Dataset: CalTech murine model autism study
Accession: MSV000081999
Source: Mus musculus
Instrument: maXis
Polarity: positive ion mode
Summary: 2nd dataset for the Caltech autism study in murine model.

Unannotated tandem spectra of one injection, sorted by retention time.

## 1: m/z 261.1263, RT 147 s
mz | Intensity
---: | ---:
261.1270 | 1000
242.1048 | 73
237.0259 | 109
225.0390 | 83
219.1022 | 73
162.0061 | 73
158.1014 | 475
145.0568 | 70
143.9722 | 78
113.0572 | 70

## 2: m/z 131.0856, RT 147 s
mz | Intensity
---: | ---:
131.0858 | 1000
116.0642 | 58
98.9795 | 69
91.0415 | 61
90.9493 | 75
89.0551 | 95
86.0960 | 300
86.0700 | 95
84.0458 | 109

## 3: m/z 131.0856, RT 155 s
mz | Intensity
---: | ---:
131.0872 | 1000
113.9666 | 49
111.9658 | 57
110.9529 | 43
86.0987 | 65

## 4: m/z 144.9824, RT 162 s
mz | Intensity
---: | ---:
144.9807 | 300
137.0529 | 167
131.9609 | 88
123.9634 | 141
122.0191 | 106
121.9658 | 1000
117.0712 | 154
115.0534 | 106

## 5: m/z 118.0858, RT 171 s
mz | Intensity
---: | ---:
118.0863 | 1000
76.3649 | 53

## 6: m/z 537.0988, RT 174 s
mz | Intensity
---: | ---:
537.1016 | 396
519.3137 | 137
508.0000 | 271
499.5792 | 163
464.1179 | 141
428.0361 | 346
409.4034 | 144
330.0612 | 173
312.0526 | 150
136.0624 | 1000

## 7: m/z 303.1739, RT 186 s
mz | Intensity
---: | ---:
303.1730 | 1000
286.1400 | 120
218.9368 | 84
201.1711 | 84
200.1636 | 111
198.1344 | 117
195.1151 | 84
185.0238 | 96
157.0990 | 175
149.1225 | 93

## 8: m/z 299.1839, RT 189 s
mz | Intensity
---: | ---:
299.1837 | 1000
283.1866 | 122
269.1957 | 82
261.0805 | 102
237.1429 | 82
227.9913 | 69
196.1274 | 69
177.0603 | 71
177.0191 | 84
111.0797 | 71

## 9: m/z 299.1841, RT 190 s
mz | Intensity
---: | ---:
299.1853 | 1000
297.2457 | 101
289.9315 | 139
281.1088 | 115
244.0139 | 83
227.1954 | 87
210.9895 | 83
165.1624 | 87
95.0883 | 181
93.0682 | 101

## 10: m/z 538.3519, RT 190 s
mz | Intensity
---: | ---:
538.3546 | 848
524.2791 | 137
521.3356 | 90
520.3418 | 534
508.0322 | 89
184.0730 | 1000
177.0342 | 98
136.0600 | 99
124.9989 | 141
104.1077 | 204

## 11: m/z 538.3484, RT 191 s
mz | Intensity
---: | ---:
538.3552 | 590
524.2692 | 106
520.3469 | 354
507.9999 | 328
428.0401 | 112
337.2852 | 94
185.0804 | 91
184.0754 | 1000
125.0014 | 162
104.1080 | 143

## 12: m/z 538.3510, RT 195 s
mz | Intensity
---: | ---:
538.3552 | 533
521.3481 | 251
520.3424 | 635
520.2997 | 111
337.2827 | 98
271.0962 | 92
184.0728 | 1000
130.0480 | 107
104.1058 | 129
86.0974 | 103

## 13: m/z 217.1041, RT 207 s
mz | Intensity
---: | ---:
217.1051 | 1000
209.0424 | 97
206.1942 | 76
201.1290 | 90
190.9794 | 76
177.0039 | 79
173.9860 | 79
161.9581 | 90
113.9758 | 126
97.9928 | 133

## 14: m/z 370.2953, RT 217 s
mz | Intensity
---: | ---:
370.2985 | 1000
352.0579 | 119
338.9565 | 119
335.9425 | 131
315.0608 | 127
269.2412 | 108
268.2695 | 108
246.0127 | 127
137.0526 | 104
85.0290 | 463

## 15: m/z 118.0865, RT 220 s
mz | Intensity
---: | ---:
118.0860 | 1000
96.0078 | 38

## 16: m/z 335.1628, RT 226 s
mz | Intensity
---: | ---:
335.1621 | 1000
281.9044 | 115
281.2157 | 85
264.8990 | 96
220.9954 | 92
196.8676 | 131
174.9961 | 138
171.1236 | 135
167.1106 | 138
135.9669 | 104

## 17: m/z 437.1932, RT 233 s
mz | Intensity
---: | ---:
437.1917 | 1000
379.3112 | 145
374.9819 | 133
348.6931 | 129
318.8140 | 141
312.9406 | 129
296.1866 | 129
259.0936 | 154
203.1134 | 166
131.0040 | 116

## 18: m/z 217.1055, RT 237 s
mz | Intensity
---: | ---:
217.1075 | 1000
193.0067 | 87
183.1054 | 181
173.8925 | 53
131.0006 | 91
129.1040 | 102
109.9644 | 83

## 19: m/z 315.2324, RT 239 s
mz | Intensity
---: | ---:
315.2289 | 1000
298.3082 | 119
296.2980 | 92
291.1348 | 92
210.9753 | 92
110.0710 | 89
109.0683 | 89
97.0623 | 148
95.0832 | 95
81.0709 | 89

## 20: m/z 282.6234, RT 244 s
mz | Intensity
---: | ---:
264.2473 | 171
246.9920 | 770
228.9768 | 272
214.9608 | 194
190.9604 | 373
176.9640 | 221
172.9536 | 516
154.9410 | 1000
136.9306 | 940
97.1025 | 286

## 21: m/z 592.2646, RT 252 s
mz | Intensity
---: | ---:
592.2687 | 1000
590.3230 | 67
570.2836 | 102
521.1981 | 122
506.2416 | 116
505.2316 | 442
503.1901 | 134
385.2741 | 106
367.1948 | 67
176.9956 | 73

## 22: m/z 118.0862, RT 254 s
mz | Intensity
---: | ---:
118.0863 | 1000
77.0997 | 87

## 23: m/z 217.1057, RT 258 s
mz | Intensity
---: | ---:
217.1035 | 1000
215.2223 | 92
205.9833 | 126
175.9950 | 84
166.9840 | 71
165.9597 | 97
156.8915 | 84
151.9332 | 76
149.0108 | 118

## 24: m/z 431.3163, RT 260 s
mz | Intensity
---: | ---:
431.3171 | 1000
429.2817 | 130
413.3106 | 137
395.3035 | 314
392.6761 | 126
353.0193 | 134
211.1328 | 130
177.1281 | 347
159.1189 | 137
129.0650 | 206

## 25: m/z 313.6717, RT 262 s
mz | Intensity
---: | ---:
313.6714 | 1000
293.1505 | 119
286.1587 | 206
277.1567 | 284
216.9804 | 103
185.0764 | 103
184.0747 | 337
180.9558 | 116
139.1146 | 166
102.0942 | 137

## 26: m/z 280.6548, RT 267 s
mz | Intensity
---: | ---:
240.0962 | 1000
192.0025 | 264
184.0749 | 394
181.0270 | 226
180.9592 | 206
174.8927 | 245
170.9970 | 219
167.0426 | 213
149.0995 | 239
94.9719 | 245

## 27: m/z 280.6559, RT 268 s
mz | Intensity
---: | ---:
279.0804 | 215
240.0966 | 1000
233.9366 | 162
210.9772 | 149
184.0728 | 513
148.0267 | 154
139.0325 | 145
125.0005 | 426
123.1202 | 333
81.0709 | 149

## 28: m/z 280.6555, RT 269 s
mz | Intensity
---: | ---:
240.0991 | 390
238.9987 | 308
217.0361 | 219
184.0696 | 1000
156.9423 | 247
149.0135 | 233
125.0035 | 205
120.0789 | 199
118.9181 | 288
97.1010 | 185

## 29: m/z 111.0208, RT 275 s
mz | Intensity
---: | ---:
109.0183 | 133
106.0150 | 1000
100.0116 | 270
99.0131 | 234
98.0082 | 129
97.0082 | 314
96.0102 | 399
88.0031 | 242
87.0048 | 573
78.9995 | 246

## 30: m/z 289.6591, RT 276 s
mz | Intensity
---: | ---:
282.0128 | 153
265.2480 | 111
256.0034 | 405
252.9575 | 137
240.1012 | 1000
185.1447 | 121
184.0736 | 350
176.0323 | 115
170.9126 | 143
104.1086 | 143

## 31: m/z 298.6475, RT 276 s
mz | Intensity
---: | ---:
296.9908 | 277
290.1607 | 1000
282.2796 | 295
281.1577 | 669
220.8834 | 268
208.9323 | 348
184.0709 | 571
141.1218 | 268
141.0029 | 366
118.9192 | 348

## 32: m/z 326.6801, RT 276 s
mz | Intensity
---: | ---:
311.3156 | 130
310.3102 | 298
310.1771 | 114
290.1641 | 1000
281.1481 | 237
257.0168 | 147
246.9880 | 154
184.0717 | 418
151.0430 | 114
139.1142 | 120

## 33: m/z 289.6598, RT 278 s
mz | Intensity
---: | ---:
281.1398 | 199
256.0029 | 377
241.1044 | 207
240.0988 | 1000
237.9940 | 197
214.9389 | 176
184.0727 | 456
181.0232 | 262
104.1076 | 225
97.1029 | 164

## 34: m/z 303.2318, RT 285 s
mz | Intensity
---: | ---:
303.2347 | 1000
285.2172 | 219
183.1222 | 173
161.0986 | 233
145.1038 | 283
143.0847 | 173
141.0702 | 237
107.0878 | 215
91.0416 | 201
81.0727 | 169

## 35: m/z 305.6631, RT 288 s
mz | Intensity
---: | ---:
295.1505 | 537
295.0088 | 703
265.1155 | 611
228.8783 | 555
215.1727 | 574
215.0650 | 648
200.0001 | 777
184.0819 | 703
161.1349 | 555
104.1051 | 1000

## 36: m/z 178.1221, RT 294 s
mz | Intensity
---: | ---:
178.1242 | 1000
161.9861 | 39
138.0867 | 64
129.0670 | 73
120.0555 | 70
119.0490 | 112
97.0738 | 64
92.0592 | 94

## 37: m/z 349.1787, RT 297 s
mz | Intensity
---: | ---:
349.1745 | 1000
315.8562 | 64
271.9673 | 82
262.9669 | 62
252.9328 | 64
221.0618 | 79
163.9883 | 79
140.0690 | 72
136.0609 | 129
123.0825 | 67

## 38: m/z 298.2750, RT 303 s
mz | Intensity
---: | ---:
298.2759 | 1000
281.2706 | 105
263.2337 | 121
256.2599 | 101
253.8863 | 105
232.8541 | 137
207.9343 | 121
149.1317 | 105
122.1037 | 125
97.9994 | 117

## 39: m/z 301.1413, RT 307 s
mz | Intensity
---: | ---:
301.1386 | 1000
283.1872 | 70
273.0040 | 70
245.0710 | 80
244.8874 | 64
242.8628 | 93
145.0175 | 64
133.1033 | 77
97.0647 | 64
93.9538 | 83

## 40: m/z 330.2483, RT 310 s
mz | Intensity
---: | ---:
330.2456 | 1000
313.2202 | 318
308.6656 | 156
298.1195 | 133
283.0288 | 133
276.0308 | 156
226.2512 | 147
217.9478 | 147
200.2097 | 208
151.0479 | 327

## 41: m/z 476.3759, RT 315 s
mz | Intensity
---: | ---:
476.3734 | 1000
377.8275 | 98
335.9075 | 95
318.6744 | 159
312.3735 | 95
271.2213 | 95
263.1994 | 102
184.8971 | 115
156.9808 | 102
85.0268 | 142

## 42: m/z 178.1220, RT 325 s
mz | Intensity
---: | ---:
178.1247 | 1000
155.9729 | 119
149.0069 | 119
131.0029 | 211
119.0475 | 138
91.0494 | 103

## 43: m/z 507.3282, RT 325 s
mz | Intensity
---: | ---:
507.3262 | 1000
493.2914 | 79
475.2904 | 45
421.2143 | 49
339.2916 | 515
223.1009 | 49
171.0648 | 46
155.0155 | 63
115.0400 | 62
95.0854 | 60

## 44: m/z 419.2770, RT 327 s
mz | Intensity
---: | ---:
419.2792 | 1000
417.2000 | 95
401.2907 | 89
358.2673 | 101
357.9434 | 101
328.1723 | 98
284.0247 | 106
244.0610 | 101
184.0680 | 115
143.0029 | 92

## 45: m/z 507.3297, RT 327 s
mz | Intensity
---: | ---:
507.3339 | 598
493.2963 | 98
475.2761 | 134
394.4780 | 108
339.2911 | 1000
319.0075 | 85
173.0204 | 111
155.0102 | 126
135.1165 | 139
117.0215 | 85

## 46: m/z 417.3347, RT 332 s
mz | Intensity
---: | ---:
417.3404 | 1000
414.9849 | 61
399.2759 | 73
215.1443 | 67
173.1347 | 65
145.1246 | 102
135.0642 | 63
127.1129 | 90
111.1144 | 57
109.1034 | 106

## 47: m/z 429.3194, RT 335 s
mz | Intensity
---: | ---:
429.3173 | 1000
427.3666 | 95
427.3054 | 106
369.1479 | 92
350.9235 | 98
342.4036 | 95
263.1838 | 87
224.8531 | 89
136.0688 | 84
83.0883 | 98

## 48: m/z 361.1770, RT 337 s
mz | Intensity
---: | ---:
361.1765 | 1000
359.2930 | 108
296.2527 | 112
287.2416 | 223
270.2272 | 133
245.2031 | 108
244.8844 | 97
220.9258 | 104
190.1654 | 104
97.0629 | 108

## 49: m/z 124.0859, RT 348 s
mz | Intensity
---: | ---:
124.0866 | 1000
113.9617 | 276
102.9466 | 138
80.0481 | 167

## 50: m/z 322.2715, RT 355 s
mz | Intensity
---: | ---:
322.2737 | 1000
320.1559 | 100
298.9711 | 176
267.8801 | 122
183.9818 | 94
181.1094 | 132
178.9948 | 100
171.1290 | 97
136.0588 | 94
85.0654 | 103

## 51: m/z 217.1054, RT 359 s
mz | Intensity
---: | ---:
217.1048 | 1000
193.1649 | 126
191.0251 | 74
183.9897 | 153
177.0028 | 107
167.9893 | 153
115.0373 | 126

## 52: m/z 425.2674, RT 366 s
mz | Intensity
---: | ---:
425.2639 | 1000
404.2483 | 96
386.1474 | 74
328.8637 | 76
315.1601 | 93
313.1672 | 117
233.2222 | 74
189.1661 | 90
158.9947 | 76
118.0121 | 137

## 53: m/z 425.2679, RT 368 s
mz | Intensity
---: | ---:
425.2656 | 1000
404.2645 | 50
350.2731 | 52
343.1792 | 52
312.2971 | 52
290.7460 | 67
217.0191 | 48
209.0732 | 63
189.0067 | 63
164.0610 | 56

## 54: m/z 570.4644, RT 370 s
mz | Intensity
---: | ---:
570.4583 | 1000
553.4241 | 147
495.9602 | 68
372.2289 | 76
371.2266 | 454
217.9252 | 60
177.1136 | 147
133.0863 | 143
90.0649 | 70
89.0584 | 171

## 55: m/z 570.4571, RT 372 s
mz | Intensity
---: | ---:
570.4551 | 1000
563.8362 | 106
405.2495 | 101
401.2722 | 103
371.2224 | 351
371.1840 | 115
223.0766 | 98
191.0372 | 118
147.0487 | 95
134.1448 | 103

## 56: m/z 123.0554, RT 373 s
mz | Intensity
---: | ---:
123.0560 | 1000
107.0637 | 58
90.9504 | 68

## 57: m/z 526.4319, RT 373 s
mz | Intensity
---: | ---:
526.4258 | 989
417.2283 | 125
401.2590 | 136
343.2002 | 132
327.1994 | 1000
189.0467 | 136
185.0372 | 150
177.1165 | 146
133.0864 | 354
89.0583 | 464

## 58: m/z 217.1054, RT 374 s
mz | Intensity
---: | ---:
217.1059 | 1000
199.1883 | 91
199.0446 | 91
167.0258 | 114
151.9374 | 125
136.9710 | 87
107.9643 | 99
93.0702 | 151
91.0546 | 114
74.9303 | 102

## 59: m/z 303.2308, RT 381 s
mz | Intensity
---: | ---:
303.2350 | 1000
301.2113 | 145
285.9455 | 155
196.0757 | 150
163.1458 | 155
161.0964 | 140
159.1133 | 145
135.1227 | 150
109.1018 | 135
81.0698 | 193

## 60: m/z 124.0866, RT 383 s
mz | Intensity
---: | ---:
124.0862 | 1000
122.0557 | 424
